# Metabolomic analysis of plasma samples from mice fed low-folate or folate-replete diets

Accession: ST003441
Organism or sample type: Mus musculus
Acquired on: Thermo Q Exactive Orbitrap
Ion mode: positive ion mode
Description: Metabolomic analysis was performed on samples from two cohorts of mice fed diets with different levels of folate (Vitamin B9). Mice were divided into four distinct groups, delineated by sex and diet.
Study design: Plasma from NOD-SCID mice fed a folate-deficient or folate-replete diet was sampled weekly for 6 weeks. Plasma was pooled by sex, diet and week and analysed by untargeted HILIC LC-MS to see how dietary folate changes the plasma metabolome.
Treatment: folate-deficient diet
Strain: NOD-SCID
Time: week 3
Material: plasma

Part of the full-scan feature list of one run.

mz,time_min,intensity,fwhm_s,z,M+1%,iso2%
205.009,10.09,1.1e5,5,-,-,-
97.991,10.09,1.1e5,17,-,-,-
126.066,10.09,1.0e5,11,-,-,-
92.046,10.11,6.5e5,11,-,-,-
183.019,10.11,5.4e5,8,-,-,-
116.034,10.11,1.6e5,6,-,-,-
794.392,10.11,1.4e5,7,-,-,-
134.045,10.13,8.9e5,11,-,-,-
873.327,10.13,3.5e5,15,-,-,-
121.045,10.13,3.0e5,9,-,-,-
212.109,10.13,2.0e5,19,-,-,-
212.078,10.13,1.3e5,23,-,-,-
205.001,10.13,9.7e4,5,-,-,-
155.107,10.15,3.5e5,247,-,-,-
652.301,10.15,2.0e5,13,-,-,-
173.137,10.15,1.1e5,7,-,-,-
195.003,10.17,7.9e5,11,-,-,-
652.474,10.17,3.1e5,7,-,-,-
216.985,10.17,3.1e5,11,-,-,-
272.980,10.17,2.1e5,8,-,-,-
253.008,10.17,1.7e5,7,-,-,-
360.150,10.17,1.5e5,17,-,-,-
381.079,10.17,1.2e5,5,-,-,-
173.021,10.18,9.2e5,8,-,-,-
365.105,10.18,6.0e5,15,-,-,-
98.984,10.18,5.0e5,11,-,-,-
873.928,10.18,2.2e5,11,-,-,-
823.015,10.18,2.1e5,14,-,-,-
250.999,10.18,2.1e5,9,-,-,-
333.140,10.18,1.9e5,7,-,-,-
199.044,10.18,1.4e5,7,-,-,-
140.011,10.18,1.2e5,7,-,-,-
270.101,10.20,3.6e5,9,-,-,-
166.071,10.20,3.2e5,18,-,-,-
145.986,10.20,1.6e5,86,-,-,-
273.119,10.20,1.6e5,8,-,-,-
128.071,10.20,1.4e5,53,-,-,-
172.072,10.20,1.2e5,11,-,-,-
131.118,10.22,2.0e5,19,-,-,-
781.862,10.22,1.7e5,9,-,-,-
